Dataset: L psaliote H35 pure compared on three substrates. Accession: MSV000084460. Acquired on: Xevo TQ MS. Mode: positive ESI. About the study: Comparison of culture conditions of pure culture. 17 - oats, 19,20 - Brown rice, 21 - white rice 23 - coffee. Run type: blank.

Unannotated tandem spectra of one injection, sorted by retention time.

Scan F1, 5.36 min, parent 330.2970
(136.911 : 41); (157.862 : 46); (171.860 : 32); (190.910 : 44); (195.925 : 31); (218.881 : 40); (219.883 : 26); (221.886 : 51); (225.115 : 32); (233.924 : 26); (234.013 : 29); (244.983 : 29); (247.875 : 71); (247.893 : 47); (249.829 : 47); (251.100 : 36); (259.904 : 47); (260.842 : 34); (271.201 : 36); (271.854 : 69); (283.126 : 28); (289.965 : 32); (290.858 : 100); (291.157 : 30); (291.867 : 37); (292.130 : 25); (302.230 : 38); (316.216 : 38)

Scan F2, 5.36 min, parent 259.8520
(60.004 : 7); (91.053 : 8); (104.975 : 9); (133.001 : 100); (134.002 : 7); (134.998 : 11); (136.931 : 9); (137.967 : 8); (141.015 : 6); (142.964 : 9); (155.072 : 7); (159.024 : 7); (160.094 : 12); (160.908 : 14); (171.858 : 11); (178.926 : 10); (178.960 : 6); (180.872 : 7); (185.923 : 6); (200.904 : 7); (204.071 : 6); (217.100 : 13); (218.120 : 11); (219.058 : 10); (241.104 : 11); (242.096 : 10); (242.118 : 7); (245.227 : 8)

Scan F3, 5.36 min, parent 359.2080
(71.048 : 23); (78.958 : 21); (88.022 : 32); (175.061 : 20); (213.093 : 24); (232.852 : 16); (248.862 : 22); (251.019 : 11); (251.046 : 23); (259.236 : 11); (259.867 : 13); (260.944 : 14); (263.007 : 23); (263.994 : 10); (273.848 : 20); (275.718 : 16); (279.014 : 11); (279.970 : 35); (281.116 : 12); (282.940 : 17); (289.294 : 11); (304.148 : 11); (304.305 : 13); (311.009 : 14); (316.934 : 58); (317.939 : 17); (318.925 : 100); (340.230 : 11)

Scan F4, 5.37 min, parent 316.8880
(109.103 : 10); (161.914 : 15); (161.923 : 16); (172.868 : 11); (175.896 : 17); (179.147 : 11); (189.032 : 14); (190.898 : 12); (192.919 : 12); (195.936 : 13); (205.911 : 10); (208.920 : 20); (219.861 : 17); (221.009 : 25); (224.087 : 11); (229.912 : 10); (233.906 : 100); (234.862 : 13); (235.851 : 11); (236.845 : 11); (236.910 : 24); (237.042 : 19); (253.015 : 15); (276.081 : 22); (279.096 : 94); (279.160 : 14); (280.103 : 10); (303.138 : 11)

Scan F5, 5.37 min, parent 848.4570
(111.043 : 29); (155.073 : 100); (237.161 : 37); (264.084 : 20); (265.061 : 17); (265.077 : 44); (281.087 : 55); (282.094 : 24); (289.130 : 91); (309.096 : 68); (356.799 : 28); (453.174 : 40); (454.179 : 21); (472.976 : 16); (525.198 : 93); (526.203 : 18); (537.159 : 16); (561.126 : 19); (567.152 : 27); (575.128 : 32); (582.538 : 30); (601.419 : 21); (675.669 : 16); (739.916 : 37); (741.280 : 17); (780.502 : 19); (795.791 : 17); (848.458 : 18)

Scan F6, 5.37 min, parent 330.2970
(121.102 : 31); (129.904 : 31); (155.991 : 76); (169.101 : 34); (190.870 : 36); (195.011 : 36); (195.924 : 33); (202.873 : 34); (203.015 : 31); (203.143 : 52); (206.854 : 37); (210.060 : 31); (210.930 : 31); (219.865 : 55); (221.888 : 35); (239.102 : 36); (246.863 : 62); (248.860 : 100); (248.970 : 56); (252.082 : 37); (252.816 : 29); (254.901 : 33); (268.303 : 40); (269.152 : 35); (271.855 : 52); (288.026 : 65); (291.115 : 35); (330.299 : 50)

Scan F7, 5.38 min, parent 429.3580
(89.061 : 9); (127.041 : 13); (128.990 : 9); (151.073 : 12); (163.113 : 19); (165.089 : 100); (171.058 : 12); (173.088 : 11); (177.092 : 22); (177.109 : 9); (180.995 : 9); (185.872 : 12); (197.065 : 25); (219.075 : 18); (272.784 : 13); (295.241 : 18); (303.209 : 25); (306.090 : 11); (310.314 : 10); (328.803 : 9); (341.064 : 9); (342.966 : 9); (349.989 : 11); (385.090 : 19); (405.909 : 9); (411.209 : 11); (415.032 : 9); (415.196 : 9)

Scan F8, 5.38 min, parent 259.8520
(55.052 : 22); (107.082 : 10); (127.977 : 13); (128.923 : 12); (132.943 : 13); (133.001 : 100); (134.990 : 9); (134.998 : 18); (135.107 : 22); (135.981 : 21); (145.012 : 11); (145.105 : 17); (145.191 : 30); (159.015 : 11); (160.936 : 11); (171.853 : 22); (176.919 : 14); (176.934 : 12); (177.970 : 14); (178.970 : 40); (186.995 : 15); (200.921 : 13); (204.941 : 14); (204.956 : 29); (219.056 : 54); (223.062 : 10); (243.213 : 16); (245.220 : 20)

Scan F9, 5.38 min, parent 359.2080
(105.036 : 20); (122.083 : 26); (123.114 : 41); (129.016 : 27); (171.042 : 22); (175.053 : 20); (189.907 : 36); (193.085 : 46); (199.126 : 52); (210.878 : 37); (211.845 : 20); (252.012 : 20); (259.161 : 26); (259.827 : 22); (275.888 : 33); (277.050 : 28); (278.029 : 79); (278.059 : 55); (279.972 : 81); (279.984 : 22); (280.984 : 22); (281.124 : 33); (285.775 : 21); (291.043 : 20); (300.838 : 25); (301.022 : 33); (318.925 : 100); (318.944 : 31)

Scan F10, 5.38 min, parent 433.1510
(86.099 : 26); (104.103 : 16); (155.069 : 37); (250.313 : 22); (252.142 : 13); (253.123 : 18); (280.993 : 13); (288.878 : 17); (290.876 : 60); (295.182 : 16); (297.007 : 18); (311.161 : 18); (314.797 : 13); (325.193 : 21); (334.805 : 13); (349.043 : 66); (351.217 : 27); (353.219 : 31); (372.874 : 20); (384.224 : 13); (389.177 : 47); (389.241 : 14); (392.110 : 19); (392.853 : 17); (393.295 : 100); (394.300 : 85); (396.277 : 22); (427.251 : 29)

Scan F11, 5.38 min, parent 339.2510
(97.102 : 19); (109.105 : 15); (155.145 : 12); (162.100 : 12); (163.153 : 13); (166.874 : 13); (168.864 : 22); (170.864 : 12); (171.068 : 11); (172.879 : 15); (181.880 : 11); (195.803 : 27); (199.886 : 11); (201.162 : 33); (217.876 : 13); (217.885 : 35); (252.896 : 19); (258.860 : 39); (259.864 : 20); (260.882 : 19); (261.156 : 12); (271.124 : 13); (280.874 : 11); (299.151 : 21); (301.079 : 100); (302.083 : 23); (310.187 : 11); (323.192 : 12)

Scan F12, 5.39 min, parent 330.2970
(100.964 : 60); (109.988 : 49); (141.860 : 31); (156.857 : 47); (161.145 : 33); (162.994 : 58); (190.876 : 26); (195.921 : 25); (195.937 : 45); (197.931 : 33); (197.995 : 64); (201.171 : 31); (201.888 : 27); (208.922 : 80); (210.933 : 48); (218.892 : 32); (219.884 : 100); (220.866 : 25); (246.853 : 53); (249.832 : 37); (256.140 : 32); (263.125 : 46); (270.863 : 31); (271.096 : 42); (279.042 : 27); (290.854 : 39); (292.079 : 48); (293.039 : 34)

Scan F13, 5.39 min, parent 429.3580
(87.047 : 7); (104.055 : 7); (119.095 : 10); (144.095 : 8); (155.987 : 19); (165.091 : 100); (189.129 : 9); (191.001 : 7); (191.105 : 10); (241.868 : 8); (281.127 : 11); (309.041 : 11); (311.295 : 12); (316.881 : 8); (326.959 : 8); (346.024 : 9); (347.093 : 7); (350.167 : 7); (351.216 : 8); (385.089 : 23); (389.087 : 10); (391.005 : 7); (391.105 : 12); (394.322 : 10); (397.245 : 17); (401.344 : 7); (411.210 : 7); (429.359 : 35)

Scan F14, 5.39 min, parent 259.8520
(60.000 : 4); (97.097 : 15); (121.105 : 3); (133.002 : 100); (133.102 : 4); (134.995 : 8); (145.051 : 3); (147.134 : 4); (160.959 : 6); (163.141 : 4); (165.083 : 4); (189.867 : 7); (191.997 : 3); (204.951 : 11); (207.143 : 8); (211.057 : 4); (219.055 : 3); (220.116 : 3); (222.959 : 5)

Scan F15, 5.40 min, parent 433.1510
(173.084 : 23); (177.973 : 20); (231.951 : 22); (232.018 : 23); (254.030 : 14); (272.047 : 16); (306.766 : 15); (313.163 : 19); (326.143 : 15); (326.961 : 19); (349.920 : 14); (350.044 : 31); (351.206 : 14); (357.680 : 18); (389.185 : 20); (391.015 : 42); (392.239 : 13); (393.292 : 100); (394.340 : 32); (395.060 : 15); (395.329 : 18); (396.176 : 35); (400.256 : 16); (404.856 : 28); (417.350 : 15); (419.185 : 20); (424.374 : 21); (433.156 : 24)

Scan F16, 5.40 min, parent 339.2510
(79.057 : 10); (113.976 : 15); (115.955 : 10); (123.993 : 10); (128.962 : 11); (168.868 : 21); (169.999 : 21); (170.870 : 21); (176.859 : 11); (215.880 : 20); (215.894 : 17); (219.856 : 15); (221.896 : 10); (222.892 : 25); (230.870 : 29); (241.888 : 26); (253.979 : 11); (256.870 : 10); (258.861 : 40); (273.280 : 15); (273.831 : 33); (297.101 : 12); (297.160 : 63); (299.182 : 14); (299.201 : 13); (301.075 : 100); (302.074 : 37); (324.182 : 11)

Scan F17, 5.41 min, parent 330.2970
(122.926 : 82); (124.009 : 33); (128.056 : 31); (160.000 : 100); (162.001 : 47); (168.021 : 47); (178.873 : 49); (180.852 : 42); (187.147 : 55); (203.107 : 76); (206.853 : 45); (210.922 : 30); (218.867 : 39); (220.874 : 40); (239.061 : 28); (241.064 : 81); (246.854 : 33); (246.877 : 33); (247.866 : 36); (247.883 : 44); (250.845 : 36); (259.140 : 34); (290.854 : 30); (294.288 : 52); (311.317 : 35); (312.083 : 37); (315.223 : 33); (330.297 : 100)

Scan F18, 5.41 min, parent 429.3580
(132.993 : 65); (137.095 : 64); (147.129 : 38); (151.083 : 38); (160.095 : 44); (163.116 : 41); (165.089 : 96); (165.100 : 100); (166.195 : 38); (191.107 : 86); (192.077 : 78); (254.910 : 49); (257.868 : 60); (303.227 : 44); (323.002 : 45); (332.983 : 39); (342.776 : 39); (344.049 : 46); (345.792 : 36); (348.113 : 60); (349.037 : 55); (350.128 : 39); (351.036 : 93); (367.049 : 61); (367.106 : 64); (401.332 : 52); (401.348 : 75); (415.023 : 45)

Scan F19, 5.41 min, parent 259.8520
(77.040 : 10); (133.002 : 100); (133.160 : 15); (139.009 : 7); (150.918 : 9); (156.916 : 8); (157.048 : 12); (159.021 : 13); (161.941 : 9); (176.928 : 14); (177.994 : 7); (178.966 : 13); (181.866 : 7); (189.127 : 15); (193.990 : 7); (196.969 : 9); (199.086 : 15); (202.083 : 7); (204.946 : 8); (205.840 : 8); (218.113 : 24); (219.053 : 21); (219.988 : 46); (220.212 : 8); (221.988 : 8); (222.960 : 17); (242.064 : 7); (242.137 : 10)

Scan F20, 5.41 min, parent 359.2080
(97.968 : 26); (105.013 : 26); (175.043 : 40); (176.117 : 29); (211.026 : 36); (218.869 : 25); (230.874 : 45); (235.858 : 29); (236.854 : 49); (238.869 : 25); (256.114 : 27); (263.002 : 57); (266.153 : 25); (275.078 : 26); (276.893 : 47); (277.055 : 30); (277.895 : 35); (278.053 : 29); (278.080 : 26); (279.967 : 89); (287.093 : 28); (317.094 : 30); (319.122 : 100); (319.155 : 32); (320.023 : 61); (322.112 : 31); (335.185 : 64); (345.163 : 32)

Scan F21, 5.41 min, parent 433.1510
(54.953 : 10); (195.015 : 19); (234.917 : 13); (235.973 : 11); (249.076 : 31); (261.828 : 11); (279.069 : 42); (291.076 : 11); (292.034 : 31); (294.092 : 13); (323.128 : 27); (326.968 : 12); (330.999 : 12); (351.096 : 15); (351.112 : 20); (352.111 : 11); (353.036 : 13); (371.263 : 12); (392.128 : 33); (392.149 : 17); (393.133 : 16); (393.296 : 100); (394.103 : 15); (394.130 : 26); (394.302 : 17); (396.179 : 19); (415.052 : 13); (417.035 : 12)

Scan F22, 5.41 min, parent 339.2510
(93.070 : 3); (97.971 : 6); (100.934 : 7); (113.975 : 4); (127.002 : 7); (129.993 : 6); (141.972 : 15); (151.152 : 3); (159.147 : 6); (167.042 : 4); (169.874 : 7); (170.002 : 11); (170.867 : 7); (171.003 : 3); (184.020 : 4); (187.008 : 8); (212.054 : 8); (221.896 : 5); (243.091 : 4); (254.938 : 3); (256.090 : 4); (256.939 : 4); (257.092 : 4); (260.857 : 3); (301.075 : 100); (302.075 : 7); (302.125 : 3); (303.156 : 3)

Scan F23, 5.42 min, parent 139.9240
(58.960 : 5); (73.892 : 6); (85.006 : 4); (100.957 : 13); (100.997 : 6); (102.015 : 100); (113.841 : 6); (120.028 : 5); (123.062 : 10); (125.949 : 5)

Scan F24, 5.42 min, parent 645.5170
(83.048 : 11); (117.034 : 9); (145.031 : 91); (146.031 : 11); (177.055 : 100); (178.053 : 10); (184.075 : 21); (243.200 : 13); (282.002 : 9); (282.187 : 16); (308.975 : 9); (333.158 : 9); (334.178 : 14); (361.075 : 19); (367.314 : 11); (386.223 : 17); (445.008 : 10); (446.724 : 11); (478.987 : 10); (490.799 : 12); (494.533 : 11); (515.662 : 9); (553.499 : 10); (559.397 : 14); (604.323 : 10); (613.350 : 12); (627.526 : 18); (628.535 : 13)

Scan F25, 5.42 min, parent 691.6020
(184.070 : 100); (277.073 : 17); (309.046 : 55); (347.715 : 23); (351.814 : 29); (353.270 : 53); (355.243 : 17); (371.811 : 23); (409.279 : 22); (409.301 : 60); (415.004 : 21); (415.287 : 23); (470.993 : 22); (491.946 : 20); (496.943 : 57); (498.210 : 34); (537.296 : 31); (538.215 : 24); (538.837 : 21); (547.971 : 17); (549.607 : 17); (587.097 : 38); (593.086 : 30); (605.468 : 18); (611.193 : 18); (624.161 : 20); (637.359 : 26); (656.492 : 18)

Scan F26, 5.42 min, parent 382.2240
(138.105 : 47); (159.117 : 48); (167.895 : 36); (173.134 : 38); (203.174 : 35); (254.178 : 34); (254.868 : 71); (268.870 : 53); (272.878 : 46); (291.082 : 54); (299.020 : 41); (299.172 : 64); (300.873 : 84); (300.904 : 42); (301.081 : 50); (305.372 : 49); (309.083 : 81); (309.096 : 100); (310.082 : 31); (322.087 : 50); (341.076 : 38); (341.097 : 45); (341.197 : 47); (344.208 : 34); (345.118 : 52); (356.656 : 94); (365.159 : 71); (365.195 : 32)

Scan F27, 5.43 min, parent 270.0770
(93.970 : 19); (138.965 : 19); (145.911 : 15); (148.948 : 19); (174.129 : 16); (186.867 : 27); (186.914 : 28); (188.917 : 37); (189.916 : 16); (190.895 : 16); (190.950 : 19); (191.915 : 19); (192.022 : 47); (201.049 : 21); (201.159 : 16); (203.141 : 20); (210.887 : 16); (212.885 : 61); (213.887 : 55); (223.868 : 16); (225.865 : 38); (227.084 : 34); (228.231 : 100); (230.997 : 17); (239.054 : 16); (240.237 : 16); (254.151 : 15); (257.035 : 30)

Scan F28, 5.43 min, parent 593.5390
(89.065 : 33); (161.133 : 26); (173.158 : 26); (200.161 : 44); (220.059 : 26); (236.250 : 32); (241.079 : 26); (245.222 : 44); (261.984 : 28); (263.248 : 30); (294.108 : 38); (312.855 : 29); (385.074 : 35); (388.196 : 76); (395.073 : 50); (410.004 : 35); (444.444 : 29); (470.026 : 29); (486.071 : 29); (497.058 : 35); (510.298 : 76); (511.292 : 34); (519.358 : 38); (521.452 : 52); (546.317 : 73); (553.404 : 100); (564.170 : 27); (580.266 : 50)

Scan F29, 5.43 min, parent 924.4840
(106.100 : 22); (173.083 : 19); (193.052 : 29); (237.085 : 23); (265.062 : 42); (265.080 : 30); (281.103 : 16); (282.100 : 13); (309.097 : 100); (409.138 : 53); (410.157 : 13); (453.177 : 39); (454.169 : 19); (474.149 : 48); (501.131 : 18); (545.183 : 35); (601.173 : 25); (602.180 : 16); (603.158 : 12); (645.198 : 12); (645.216 : 29); (646.230 : 22); (717.241 : 44); (754.525 : 17); (761.264 : 14); (794.582 : 13); (840.845 : 13); (845.571 : 24)

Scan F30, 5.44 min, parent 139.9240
(59.929 : 8); (60.981 : 7); (60.989 : 8); (97.965 : 4); (98.962 : 34); (98.981 : 4); (99.955 : 7); (100.960 : 29); (102.014 : 100); (103.958 : 10); (116.973 : 4); (120.020 : 19)
